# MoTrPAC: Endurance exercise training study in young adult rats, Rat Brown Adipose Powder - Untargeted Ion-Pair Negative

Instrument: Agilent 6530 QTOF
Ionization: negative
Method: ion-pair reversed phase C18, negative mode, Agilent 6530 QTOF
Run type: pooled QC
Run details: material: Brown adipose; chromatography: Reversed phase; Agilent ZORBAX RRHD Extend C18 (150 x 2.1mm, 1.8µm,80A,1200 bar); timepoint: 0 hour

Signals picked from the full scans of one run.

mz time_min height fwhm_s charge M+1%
397.117 1.34 1.1e4 4 - -
267.112 1.41 1.6e4 4 1 18
242.081 1.41 1.5e4 6 - -
357.143 1.41 1.2e4 5 - -
140.012 1.43 3.0e4 18 - -
116.073 1.43 2.6e4 7 1 9
121.090 1.43 1.9e4 8 - -
78.960 1.43 1.3e4 18 - -
323.079 1.43 1.2e4 7 - -
279.076 1.44 1.0e4 10 1 25
303.013 1.63 1.1e4 11 1 24
111.020 1.73 1.3e4 8 - -
226.083 1.83 1.2e4 12 1 17
141.017 1.84 1.9e4 25 1 7
234.976 1.86 1.5e4 35 - -
299.007 1.88 1.4e4 25 1 11
374.993 1.88 1.1e4 24 - -
217.003 1.89 2.6e4 26 1 13
381.010 1.89 1.4e4 24 1 17
463.013 1.91 1.1e4 21 - -
135.031 2.03 1.3e4 12 - -
180.067 2.19 2.7e4 8 1 9
189.097 2.19 1.4e4 8 - -
151.026 2.28 4.4e4 14 1 7
294.096 2.33 1.1e4 23 - -
524.265 2.38 1.1e4 9 1 16
518.246 2.38 1.1e4 9 1 23
601.358 2.38 1.1e4 7 - -
243.062 2.39 7.2e4 11 1 11
374.157 2.39 4.3e4 8 1 20
380.177 2.39 3.9e4 8 1 11
289.184 2.39 3.9e4 7 1 7
130.088 2.39 2.7e4 8 - -
442.263 2.39 2.6e4 7 1 11
436.243 2.39 2.5e4 7 1 14
283.164 2.39 2.4e4 7 1 12
136.107 2.39 2.2e4 8 - -
295.204 2.39 1.8e4 7 - -
448.282 2.39 1.6e4 7 - -
595.339 2.39 1.5e4 7 1 18
371.189 2.39 1.2e4 9 - -
460.236 2.39 1.1e4 6 - -
116.929 2.41 1.1e5 16 - -
365.170 2.41 1.8e4 9 - -
130.944 2.41 1.8e4 16 1 15
117.929 2.44 1.3e4 17 - -
360.998 2.46 1.2e4 14 - -
141.017 2.51 1.0e4 18 - -
234.976 2.56 1.1e4 77 - -
217.003 2.62 1.7e4 76 - -
980.018 2.76 2.6e5 4 1 22
1037.931 2.76 9.4e4 4 1 33
1051.946 2.76 1.8e4 4 1 27
982.995 2.76 1.0e4 6 - -
535.154 3.59 1.5e4 10 1 23
267.074 3.61 3.8e4 12 1 14
315.081 3.77 2.4e4 9 1 17
245.971 3.79 1.6e4 7 1 15
183.971 3.79 1.4e4 6 1 15
331.046 3.79 1.3e4 8 1 12
146.046 3.81 6.2e4 10 1 8
414.127 3.82 1.3e4 10 1 20
116.929 3.87 2.4e4 28 - -
217.003 4.02 1.5e4 24 1 11
158.939 4.20 1.2e4 24 - -
234.976 4.20 1.1e4 26 1 10
217.003 4.49 1.2e4 13 - -
158.939 4.50 1.4e4 60 - -
167.021 4.60 1.3e4 8 - -
183.016 4.60 1.3e4 9 1 7
605.036 5.04 1.4e4 10 1 31
980.017 5.05 3.7e5 4 1 24
547.122 5.05 5.5e4 10 1 21
1037.931 5.05 5.2e4 4 1 33
487.100 5.05 4.4e4 10 1 20
1051.946 5.05 3.0e4 4 1 31
1079.941 5.05 1.8e4 4 - -
428.027 5.05 1.3e4 10 1 17
425.081 5.17 3.0e4 8 - -
426.084 5.17 2.5e4 8 1 24
291.989 5.32 1.2e4 69 - -
333.060 5.34 1.8e4 6 1 10
445.053 5.37 3.8e4 8 1 17
241.012 5.42 1.3e4 5 - -
135.030 5.44 2.8e4 6 1 6
547.084 5.50 3.6e5 5 1 15
273.038 5.50 2.7e5 5 1 10
843.110 5.50 5.1e4 5 1 25
569.065 5.50 2.7e4 5 1 16
599.995 5.50 1.5e4 5 1 25
874.040 5.50 1.0e4 5 1 52
372.963 5.52 5.6e4 6 1 22
182.013 5.54 1.2e4 5 - -
403.049 5.60 4.6e4 5 1 18
116.929 5.67 2.0e4 11 - -
134.047 5.69 7.0e4 6 1 7
326.111 5.69 4.8e4 6 1 16
439.043 5.69 2.8e4 6 1 24
266.090 5.69 2.2e4 6 1 14
382.030 5.69 1.9e4 6 1 19
586.097 5.69 1.5e4 4 1 30
59.015 5.77 2.3e4 5 - -
310.204 5.77 1.9e4 5 1 22
130.945 5.77 1.2e4 10 - -
344.969 5.83 1.5e4 5 1 19
491.095 5.83 1.3e4 4 - -
242.034 5.85 1.5e5 5 1 9
245.044 5.85 4.8e4 5 1 9
485.076 5.85 3.7e4 4 1 17
346.297 5.85 2.6e4 4 - -
341.960 5.85 1.5e4 4 - -
241.013 5.85 1.5e4 5 - -
488.084 5.85 1.5e4 4 - -
314.020 5.85 1.3e4 6 1 11
296.008 5.87 1.1e4 4 - -
176.936 5.92 3.8e4 9 - -
488.877 5.92 1.1e4 7 - -
412.882 5.95 2.7e4 9 - -
624.801 5.95 1.9e4 9 - -
216.928 5.95 1.4e4 9 - -
194.947 5.97 7.8e4 9 - -
96.970 5.97 6.5e4 9 - -
292.923 5.97 4.0e4 9 - -
314.905 5.97 3.4e4 9 - -
78.960 5.97 2.3e4 9 - -
390.900 5.97 2.2e4 8 - -
630.817 5.97 2.1e4 8 - -
526.824 5.97 2.1e4 9 - -
842.736 5.97 1.2e4 8 - -
728.794 5.97 1.1e4 7 - -
532.840 5.98 2.0e4 10 - -
744.759 5.98 1.7e4 10 - -
260.035 6.02 1.6e4 6 1 12
134.895 6.05 1.7e5 14 - -
136.892 6.07 5.7e4 14 - -
135.895 6.07 1.9e4 14 - -
70.947 6.10 1.1e4 17 - -
399.949 6.12 1.0e4 13 1 32
955.972 6.23 1.6e4 19 - -
519.052 6.32 7.5e4 10 1 15
259.023 6.32 5.3e4 13 1 7
152.002 6.32 4.8e4 6 1 10
801.063 6.32 1.4e4 9 1 21
541.034 6.32 1.3e4 11 1 16
371.036 6.33 1.2e4 4 - -
412.032 6.35 2.4e4 7 1 18
128.036 6.43 7.1e4 6 1 8
89.025 6.47 1.2e4 22 - -
240.049 6.47 1.1e4 7 1 12
387.081 6.48 1.0e4 7 - -
289.030 6.57 2.5e4 7 1 11
311.099 6.57 1.1e4 6 - -
265.042 6.60 1.8e4 7 - -
287.080 6.63 1.1e4 6 - -
363.065 6.63 1.1e4 7 1 23
203.083 6.65 3.9e4 6 1 14
116.929 6.65 2.3e4 13 1 13
96.970 6.65 1.5e4 9 - -
130.944 6.65 1.3e4 10 1 12
262.050 6.67 3.0e4 6 - -
217.003 6.67 1.5e4 14 - -
195.008 6.70 1.9e4 6 - -
350.978 6.72 1.1e4 7 - -
431.036 6.73 4.4e4 5 1 13
270.932 6.73 1.5e4 9 1 17
386.985 6.73 1.3e4 6 - -
625.032 6.73 1.2e4 5 - -
253.010 6.73 1.1e4 7 - -
343.021 6.75 5.4e5 5 1 8
171.007 6.75 2.9e5 6 1 4
537.016 6.75 9.6e4 5 1 11
365.002 6.75 8.7e4 6 - -
78.960 6.75 4.0e4 6 - -
709.029 6.75 3.7e4 5 1 14
472.063 6.75 2.6e4 5 1 17
903.025 6.75 2.1e4 5 1 21
515.034 6.75 1.8e4 4 1 17
558.998 6.75 1.8e4 6 - -
731.012 6.75 1.8e4 5 1 26
462.977 6.75 1.5e4 6 1 9
440.989 6.75 1.4e4 6 1 15
552.983 6.75 1.4e4 6 - -
1091.004 6.75 1.0e4 5 1 53
1097.019 6.77 1.1e4 5 1 26
330.974 6.80 1.2e4 6 1 11
485.014 6.80 1.0e4 7 1 16
297.036 6.82 5.2e4 6 1 9
103.040 6.83 3.4e4 6 - -
349.082 6.83 3.2e4 5 1 14
355.099 6.83 2.0e4 5 1 16
367.055 6.83 1.9e4 6 1 17
417.049 6.83 1.9e4 6 - -
423.065 6.83 1.9e4 6 1 14
263.007 6.83 1.6e4 6 1 19
229.070 6.85 4.0e4 5 1 9
475.111 6.85 1.8e4 6 1 20
305.056 6.85 1.7e4 5 1 10
431.084 6.85 1.3e4 5 - -
493.084 6.85 1.2e4 5 - -
261.029 6.87 1.1e4 7 - -
387.059 6.87 1.0e4 6 1 16
80.917 6.88 4.5e4 5 - -
78.919 6.88 4.2e4 4 - -
300.049 6.88 1.9e4 12 1 12
180.842 6.88 1.0e4 5 - -
292.048 6.90 1.2e4 5 - -
178.845 6.90 1.0e4 6 - -
355.025 6.92 4.5e4 5 1 14
360.014 6.92 1.3e4 7 1 12
166.018 6.93 3.3e5 6 1 5
333.043 6.93 2.1e4 5 1 13
265.943 6.93 1.1e4 6 1 20
366.027 6.97 6.5e4 7 1 10
288.120 6.97 2.0e4 5 1 17
388.010 6.98 2.2e4 8 1 12
184.073 7.03 1.7e4 6 - -
116.929 7.12 1.9e4 12 - -
130.945 7.12 1.6e4 10 - -
299.007 7.12 1.5e4 13 - -
422.999 7.12 1.3e4 9 1 16
381.010 7.12 1.2e4 11 - -
340.996 7.12 1.0e4 8 1 12
217.004 7.13 2.9e4 12 - -
141.017 7.13 1.5e4 10 - -
146.966 7.13 1.5e4 9 - -
234.976 7.13 1.2e4 14 1 11
308.038 7.17 1.4e4 5 - -
760.077 7.18 5.8e4 9 1 26
762.029 7.18 2.4e4 8 1 36
562.036 7.18 1.9e4 10 - -
971.147 7.18 1.8e4 6 1 42
686.101 7.18 1.5e4 7 1 30
834.115 7.18 1.3e4 8 1 35
685.087 7.18 1.1e4 10 - -
662.103 7.20 1.0e6 8 1 27
540.055 7.20 6.0e5 8 1 20
993.658 7.20 1.8e5 6 2 76
1004.648 7.20 2.6e4 8 2 90
932.633 7.20 1.4e4 6 2 90
612.070 7.20 1.3e4 9 2 50
662.604 7.22 5.0e4 8 - -
601.079 7.22 1.5e4 7 2 48
725.098 7.23 2.3e4 10 1 31
744.105 7.25 4.7e4 10 1 29
684.084 7.25 3.9e4 10 - -
644.039 7.25 1.5e4 11 1 23
720.054 7.25 1.1e4 10 - -
196.029 7.27 1.6e4 5 - -
747.080 7.27 1.2e4 11 1 25
985.153 7.31 2.9e4 6 1 37
1007.136 7.31 1.7e4 6 1 42
407.023 7.33 1.5e4 8 1 19
322.046 7.35 9.6e4 8 1 11
645.097 7.35 2.5e4 6 1 30
146.967 7.36 3.1e4 37 - -
404.048 7.36 1.4e4 8 1 17
116.929 7.41 1.7e4 26 - -
418.105 7.41 1.3e4 6 1 22
422.999 7.43 1.4e4 29 - -
700.118 7.45 1.6e4 11 1 35
299.007 7.45 1.5e4 35 1 16
229.012 7.53 2.3e4 8 1 6
459.031 7.53 1.5e4 6 1 12
481.011 7.53 1.5e4 6 - -
311.016 7.53 1.4e4 8 1 12
721.127 7.60 1.3e4 11 1 33
381.010 7.65 1.5e4 34 - -
980.016 7.66 2.6e5 3 1 22
982.990 7.66 1.1e5 3 1 21
1051.945 7.66 3.9e4 3 1 35
217.004 7.66 2.7e4 36 1 9
1037.930 7.66 2.4e4 3 1 34
141.017 7.66 1.5e4 17 - -
955.972 7.66 1.4e4 3 - -
214.182 7.66 1.4e4 25 1 17
130.945 7.70 1.9e4 26 1 18
325.016 7.71 2.4e4 7 1 10
340.996 7.71 1.0e4 28 - -
303.033 7.73 3.0e4 7 1 10
709.128 7.73 2.0e4 6 1 28
59.015 7.75 1.2e4 28 - -
259.023 7.80 1.1e4 8 - -
61.990 7.81 1.7e4 42 - -
647.065 7.90 5.1e5 5 1 21
323.029 7.90 4.9e5 7 1 12
408.007 7.90 7.0e4 7 1 12
669.047 7.90 6.0e4 6 1 20
993.082 7.90 4.6e4 5 1 33
345.011 7.90 4.1e4 7 1 13
422.955 7.90 2.2e4 7 - -
1015.065 7.90 2.1e4 5 1 31
420.999 7.90 1.7e4 7 1 14
449.058 7.90 1.7e4 5 1 20
971.100 7.91 7.7e4 5 1 36
405.032 7.91 1.7e4 7 1 19
754.024 7.91 1.3e4 7 1 28
671.029 8.00 4.7e4 5 1 26
982.923 8.00 1.8e4 7 - -
686.040 8.00 1.8e4 6 1 24
347.016 8.03 2.7e5 7 1 14
710.049 8.03 1.7e5 5 1 24
362.026 8.03 1.7e5 6 1 12
695.039 8.03 1.4e5 6 1 24
1058.071 8.03 4.5e4 5 1 35
1073.080 8.03 3.6e4 6 1 39
1080.050 8.03 2.3e4 5 1 40
732.029 8.03 2.0e4 7 1 35
431.987 8.03 1.8e4 7 1 15
1043.061 8.03 1.7e4 6 1 40
717.020 8.03 1.6e4 6 1 29
410.007 8.03 1.3e4 7 1 17
1065.041 8.03 1.0e4 6 - -
725.058 8.05 6.1e4 6 1 27
1095.061 8.05 1.7e4 6 1 52
446.997 8.05 1.5e4 6 1 14
747.038 8.05 1.3e4 6 - -
134.047 8.33 1.2e4 6 1 10
61.989 8.35 3.0e4 14 - -
409.052 8.53 5.0e4 9 1 14
428.059 8.53 4.9e4 10 - -
707.136 8.53 1.2e4 7 - -
1078.135 8.53 1.2e4 9 1 52
693.120 8.55 1.6e6 6 1 26
346.056 8.55 1.4e6 7 1 13
1040.183 8.55 6.2e5 6 1 38
565.167 8.55 1.3e5 5 1 25
1062.163 8.55 1.1e5 8 1 39
715.101 8.55 8.9e4 9 1 29
445.981 8.55 7.3e4 8 1 25
431.033 8.55 6.7e4 11 1 15
708.138 8.55 6.5e4 6 1 17
218.104 8.55 4.6e4 5 1 10
1055.200 8.55 3.9e4 6 1 29
361.075 8.55 3.3e4 8 - -
437.214 8.55 2.7e4 5 1 26
587.148 8.55 1.4e4 5 1 35
444.028 8.55 1.0e4 10 - -
281.099 8.56 2.1e4 6 1 12
318.029 8.56 1.7e4 6 1 25
303.081 8.56 1.2e4 6 1 16
325.108 8.58 5.1e4 6 1 13
1084.145 8.58 2.3e4 9 1 42
800.078 8.60 1.3e4 11 1 29
146.966 8.93 1.3e4 27 - -
655.109 9.04 1.6e4 9 1 27
611.146 9.06 2.0e6 7 1 26
633.127 9.06 1.2e5 8 1 25
711.070 9.06 1.1e4 8 1 39
649.093 9.08 1.1e4 9 1 30
958.207 9.09 1.1e4 9 1 49
773.198 9.11 9.3e4 6 1 33
661.128 9.11 1.2e4 6 1 28
554.123 9.13 5.1e4 6 1 24
795.180 9.13 1.2e4 6 1 40
257.028 9.16 1.1e4 5 - -
822.180 9.19 1.6e4 5 1 32
354.061 9.21 4.6e4 5 1 17
341.085 9.23 1.9e4 6 1 15
632.100 9.24 2.3e5 6 1 16
421.064 9.24 2.1e5 6 1 11
843.136 9.24 1.9e5 6 1 23
1054.171 9.24 1.2e5 6 1 27
865.118 9.24 5.8e4 6 1 23
1076.153 9.24 5.3e4 6 1 30
210.029 9.24 4.8e4 6 1 8
289.995 9.24 4.1e4 6 1 8
501.031 9.24 4.0e4 6 1 11
78.960 9.24 4.0e4 7 - -
654.082 9.24 3.6e4 7 1 18
96.970 9.24 1.7e4 6 - -
614.089 9.24 1.5e4 6 1 17
825.126 9.24 1.4e4 6 1 25
948.654 9.24 1.3e4 4 1 33
712.067 9.24 1.2e4 6 1 21
1159.689 9.24 1.1e4 4 1 41
1054.675 9.24 1.1e4 4 1 16
443.046 9.26 1.9e4 7 1 14
1098.135 9.26 1.5e4 7 1 31
887.099 9.28 1.2e4 7 - -
399.047 9.28 1.1e4 5 - -
824.177 9.31 1.1e4 5 - -
613.141 9.33 1.7e5 6 1 25
434.994 9.33 2.1e4 5 1 15
929.144 9.33 1.1e4 6 1 37
604.070 9.36 7.0e4 6 1 23
643.117 9.36 1.1e4 6 1 26
565.048 9.38 1.1e5 6 1 17
1172.129 9.39 1.6e4 5 1 41
606.075 9.41 1.2e6 7 1 21
628.056 9.41 6.7e4 7 1 19
821.122 9.44 2.0e4 7 1 29
730.092 9.46 3.8e4 6 1 31
662.102 9.46 2.3e4 6 - -
540.054 9.46 1.5e4 13 1 19
993.115 9.46 1.5e4 4 1 33
386.033 9.48 1.2e5 6 1 15
714.118 9.51 2.2e4 6 1 26
588.075 9.54 3.7e4 6 1 21
483.015 9.56 2.3e4 5 1 18
61.989 9.56 1.4e4 23 - -
